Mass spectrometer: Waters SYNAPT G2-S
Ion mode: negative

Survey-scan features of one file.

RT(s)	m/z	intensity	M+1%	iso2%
131	385.112	2.5e3	-	-
131	269.044	1.3e3	-	-
131	589.155	1.1e3	-	-
131	267.133	1.1e3	-	-
131	445.167	1.0e3	-	-
131	311.070	1.0e3	-	-
131	299.021	9.7e2	-	-
132	218.996	3.1e3	-	-
132	290.105	2.9e3	-	-
132	214.108	2.3e3	-	-
132	320.116	2.2e3	-	-
132	327.071	1.6e3	-	-
132	399.089	1.4e3	-	-
132	243.122	1.0e3	-	-
132	334.095	9.9e2	-	-
132	413.141	9.8e2	-	-
132	391.158	9.5e2	-	-
132	216.124	9.4e2	-	-
132	128.035	8.7e2	-	-
132	482.166	7.2e2	-	-
132	212.093	6.7e2	-	-
132	379.156	5.1e2	-	-
132	343.100	5.1e2	-	-
132	359.132	3.7e2	-	-
134	377.142	2.6e3	-	-
134	129.056	2.5e3	-	-
134	317.123	2.1e3	-	-
134	417.173	2.0e3	29	-
134	326.134	1.6e3	-	-
134	344.145	1.5e3	-	-
134	287.055	1.4e3	-	-
134	116.035	1.3e3	-	-
134	228.124	1.3e3	-	-
134	345.038	1.1e3	-	-
134	345.117	1.1e3	-	-
134	333.116	1.0e3	-	-
134	371.094	8.6e2	-	-
134	581.146	7.1e2	-	-
134	123.045	6.5e2	-	-
134	244.028	5.5e2	-	-
